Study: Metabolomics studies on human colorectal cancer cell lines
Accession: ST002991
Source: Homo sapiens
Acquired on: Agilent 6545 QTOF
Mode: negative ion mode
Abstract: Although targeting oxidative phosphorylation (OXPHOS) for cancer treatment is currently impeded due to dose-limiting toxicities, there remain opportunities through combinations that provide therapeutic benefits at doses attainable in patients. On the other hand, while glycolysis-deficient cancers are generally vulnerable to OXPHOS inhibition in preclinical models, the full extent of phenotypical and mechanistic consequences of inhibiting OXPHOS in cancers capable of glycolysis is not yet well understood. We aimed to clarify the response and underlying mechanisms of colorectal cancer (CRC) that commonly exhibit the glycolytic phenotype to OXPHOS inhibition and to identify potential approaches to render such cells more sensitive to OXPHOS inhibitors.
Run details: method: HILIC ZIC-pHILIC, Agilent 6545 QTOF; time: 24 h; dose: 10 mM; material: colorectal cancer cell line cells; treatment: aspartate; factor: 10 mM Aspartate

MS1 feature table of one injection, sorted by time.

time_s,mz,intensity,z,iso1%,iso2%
1818,115.934,6.5e3,-,-,-
1818,379.908,6.1e3,-,-,-
1818,670.099,6.0e3,1,53,-
1818,128.021,5.8e3,-,-,-
1818,292.892,5.8e3,-,-,-
1818,544.992,5.5e3,-,-,-
1818,560.899,5.5e3,-,-,-
1818,291.161,5.4e3,-,-,-
1818,485.159,5.1e3,-,-,-
1818,474.843,5.0e3,-,-,-
1818,543.849,4.6e3,-,-,-
1818,708.094,4.6e3,2,62,-
1818,95.992,4.5e3,-,-,-
1818,716.606,4.4e3,-,-,-
1818,717.601,4.4e3,-,-,-
1818,451.078,4.4e3,-,-,-
1818,608.106,4.4e3,1,45,-
1818,132.938,4.3e3,-,-,-
1818,183.012,4.3e3,-,-,-
1818,233.039,3.9e3,-,-,-
1818,617.101,3.7e3,-,-,-
1818,77.970,3.6e3,-,-,-
1818,96.961,3.4e3,-,-,-
1818,587.856,3.3e3,-,-,-
1818,621.828,3.2e3,-,-,-
1818,406.925,3.1e3,-,-,-
1818,617.164,3.1e3,-,-,-
1818,178.911,3.1e3,-,-,-
1818,276.045,3.1e3,-,-,-
1818,234.956,3.1e3,-,-,-
1818,347.126,2.9e3,-,-,-
1818,376.031,2.9e3,-,-,-
1818,665.833,2.8e3,-,-,-
1818,210.901,2.7e3,-,-,-
1818,578.818,2.7e3,-,-,-
1818,284.267,2.6e3,-,-,-
1818,137.955,2.6e3,-,-,-
1818,291.183,2.6e3,-,-,-
1818,381.068,2.4e3,-,-,-
1818,607.115,2.4e3,-,-,-
1818,253.528,2.4e3,-,-,-
1818,604.812,2.4e3,-,-,-
1818,224.020,2.4e3,-,-,-
1818,173.957,2.4e3,-,-,-
1818,669.113,2.3e3,-,-,-
1818,499.843,2.3e3,-,-,-
1818,209.024,2.2e3,-,-,-
1818,651.102,2.1e3,-,-,-
1818,472.118,2.0e3,-,-,-
1818,1016.132,2.0e3,-,-,-
1818,739.168,2.0e3,-,-,-
1819,416.089,8.9e3,-,-,-
1819,484.880,8.6e3,1,37,25
1819,485.134,7.8e3,1,40,22
1819,154.947,7.5e3,-,-,-
1819,251.030,7.3e3,-,-,-
1819,338.901,7.2e3,-,-,-
1819,172.974,7.2e3,-,-,-
1819,817.144,6.9e3,1,53,-
1819,329.092,6.8e3,-,-,-
1819,652.086,6.6e3,1,47,-
1819,396.886,6.6e3,-,-,-
1819,347.103,6.1e3,-,-,-
1819,397.085,5.9e3,-,-,-
1819,373.083,5.7e3,-,-,-
1819,380.926,5.5e3,-,-,-
1819,335.922,5.4e3,-,-,-
1819,527.068,5.3e3,-,-,-
1819,604.014,5.3e3,1,36,-
1819,414.878,5.2e3,-,-,-
1819,835.155,5.1e3,1,52,-
1819,500.839,5.0e3,-,-,-
1819,622.826,5.0e3,1,56,-
1819,588.854,4.9e3,1,48,36
1819,189.035,4.6e3,-,-,-
1819,513.165,4.5e3,1,39,-
1819,344.062,4.4e3,-,-,-
1819,411.089,4.2e3,-,-,-
1819,137.941,4.1e3,-,-,-
1819,232.943,4.0e3,-,-,-
1819,517.854,4.0e3,-,-,-
1819,154.962,3.9e3,-,-,-
1819,251.049,3.9e3,-,-,-
1819,471.118,3.8e3,-,-,-
1819,379.932,3.8e3,-,-,-
1819,666.831,3.7e3,1,54,-
1819,599.100,3.4e3,-,-,-
1819,128.035,3.4e3,-,-,-
1819,329.114,3.1e3,-,-,-
1819,395.869,3.0e3,-,-,-
1819,207.012,3.0e3,-,-,-
1819,162.956,2.9e3,-,-,-
1819,483.907,2.8e3,-,-,-
1819,508.064,2.8e3,-,-,-
1819,373.104,2.8e3,-,-,-
1819,516.569,2.7e3,2,86,-
1819,647.822,2.7e3,-,-,-
1819,513.191,2.6e3,-,-,-
1819,543.875,2.6e3,-,-,-
1819,606.858,2.6e3,-,-,-
1819,808.141,2.4e3,2,74,-
1819,136.937,2.4e3,-,-,-
1819,726.798,2.4e3,-,-,-
1819,197.958,2.4e3,-,-,-
1819,616.089,2.4e3,-,-,-
1819,183.027,2.4e3,-,-,-
1819,599.152,2.4e3,-,-,-
1819,563.860,2.3e3,-,-,-
1819,274.882,2.3e3,-,-,-
1820,483.882,5.5e3,-,-,-
1820,146.040,5.2e3,-,-,-
1820,634.075,5.0e3,-,-,-
1820,853.167,4.2e3,1,60,-
1820,648.025,3.8e3,-,-,-
1820,362.895,3.5e3,-,-,-
1820,561.865,3.5e3,-,-,-
1820,725.609,3.1e3,2,141,-
1820,318.888,3.1e3,-,-,-
1820,707.597,2.7e3,-,-,-
1820,343.059,2.7e3,-,-,-
1820,238.127,2.6e3,-,-,-
1820,500.862,2.6e3,-,-,-
1820,648.821,2.5e3,-,-,-
1820,372.098,2.4e3,-,-,-
1820,328.945,2.4e3,-,-,-
1820,98.956,2.3e3,-,-,-
1820,164.051,8.0e3,-,-,-
1820,1047.906,7.9e3,1,24,-
1820,717.102,5.4e3,-,-,-
1820,237.143,5.3e3,-,-,-
1820,257.927,4.9e3,-,-,-
1820,608.605,2.7e3,-,-,-
1820,692.827,2.4e3,-,-,-
1820,507.564,2.1e3,-,-,-
1820,834.165,2.0e3,-,-,-
1821,165.036,4.9e3,-,-,-
1821,342.025,4.6e3,-,-,-
1821,599.598,2.3e3,-,-,-
1821,260.920,2.3e3,-,-,-
1821,433.092,2.1e3,-,-,-
1822,391.093,3.9e3,-,-,-
1822,250.979,3.3e3,-,-,-
1822,326.051,3.1e3,-,-,-
1822,190.031,7.2e3,-,-,-
1822,326.031,5.4e3,-,-,-
1822,605.110,3.6e3,-,-,-
1823,86.000,9.2e3,-,-,-
1823,283.283,5.8e3,-,-,-
1823,1007.001,2.9e3,-,-,-
1823,451.102,2.5e3,-,-,-
1823,635.076,2.4e3,-,-,-
1824,191.018,3.3e3,-,-,-
1824,373.104,2.2e3,-,-,-
1826,66.010,2.7e3,-,-,-
1826,606.106,2.2e3,-,-,-
1826,293.197,2.1e3,-,-,-
1827,256.236,2.5e3,-,-,-
1827,241.965,2.4e3,-,-,-
1827,240.998,2.1e3,-,-,-
1827,251.050,2.6e3,-,-,-
1828,471.965,7.5e3,-,-,-
1828,255.252,5.8e3,-,-,-
1829,560.900,4.1e3,-,-,-
1829,264.161,2.0e3,-,-,-
1829,302.948,2.2e3,-,-,-
1829,342.046,2.0e3,-,-,-
1831,436.110,5.9e3,-,-,-
1831,344.063,3.1e3,-,-,-
1831,301.932,2.1e3,-,-,-
1831,424.911,2.6e3,-,-,-
1833,345.939,2.2e3,-,-,-
1833,789.989,2.1e3,-,-,-
1833,247.450,4.8e3,-,-,-
1833,346.935,2.6e3,-,-,-
1833,508.062,2.0e3,-,-,-
1834,250.978,3.1e3,-,-,-
1834,581.958,2.2e3,-,-,-
1835,405.905,2.2e3,-,-,-
1835,301.930,2.1e3,-,-,-
1835,164.003,3.1e3,-,-,-
1836,981.011,4.2e3,-,-,-
1836,562.898,2.4e3,-,-,-
1837,262.990,2.5e3,-,-,-
1839,163.988,5.5e3,-,-,-
1839,141.924,2.5e3,-,-,-
1839,634.103,2.3e3,-,-,-
1839,239.159,2.2e3,-,-,-
1840,644.987,2.3e3,-,-,-
1841,616.090,2.8e3,-,-,-
1843,164.999,5.8e3,-,-,-
1843,326.052,2.3e3,-,-,-
1843,326.033,3.5e3,-,-,-
1844,498.978,2.8e3,-,-,-
1844,208.990,2.2e3,-,-,-
1844,258.939,2.0e3,-,-,-
1845,339.221,3.3e3,-,-,-
1845,331.001,2.4e3,-,-,-
1845,198.970,2.3e3,-,-,-
1845,807.990,2.9e3,-,-,-
1847,433.067,4.0e3,-,-,-
1847,389.077,2.0e3,-,-,-
1847,342.047,2.0e3,-,-,-
1849,603.959,6.5e3,-,-,-
1849,694.957,4.3e3,-,-,-
1849,416.112,4.1e3,-,-,-
1849,109.935,2.0e3,-,-,-
1849,599.152,2.0e3,-,-,-
1850,828.990,2.9e3,-,-,-
1850,245.917,2.6e3,-,-,-
1851,436.111,5.3e3,-,-,-
1851,251.049,2.0e3,-,-,-
1852,471.967,4.8e3,-,-,-
1853,373.104,2.7e3,-,-,-
1853,220.936,2.2e3,-,-,-
1854,494.994,3.5e3,-,-,-
1855,352.098,9.6e3,-,-,-
1855,938.004,3.5e3,-,-,-
1856,844.946,3.4e3,-,-,-
1856,644.959,4.7e3,-,-,-
1856,247.457,4.3e3,-,-,-
1856,498.978,3.0e3,-,-,-
1856,238.128,2.1e3,-,-,-
1857,794.950,5.5e3,-,-,-
1858,693.971,2.2e3,-,-,-
1858,634.102,2.0e3,-,-,-
1858,444.996,3.8e3,-,-,-
1858,394.998,3.6e3,-,-,-
1858,188.035,2.2e3,-,-,-
1858,295.003,2.2e3,-,-,-
1859,594.989,2.8e3,-,-,-
1859,141.924,2.5e3,-,-,-
1859,344.063,2.2e3,-,-,-
1860,198.955,3.6e3,-,-,-
1860,345.000,3.0e3,-,-,-
1860,329.114,2.5e3,-,-,-
1860,644.987,2.2e3,-,-,-
1860,242.961,3.3e3,-,-,-
1860,87.018,1.9e3,-,-,-
1860,726.103,1.9e3,-,-,-
1861,635.075,2.2e3,-,-,-
1882,249.994,2.2e3,-,-,-
1892,252.012,2.1e3,-,-,-
1903,417.071,2.0e3,-,-,-
1909,435.107,2.1e3,-,-,-
1921,86.000,2.6e3,-,-,-
1922,252.034,6.1e3,-,-,-
1922,190.014,5.6e3,-,-,-
1922,94.981,4.3e3,-,-,-
1922,434.098,3.2e3,-,-,-
1922,190.031,3.1e3,-,-,-
1922,799.131,2.8e3,-,-,-
1922,817.145,2.3e3,1,46,-
1922,560.874,2.3e3,-,-,-
1922,416.088,2.2e3,-,-,-
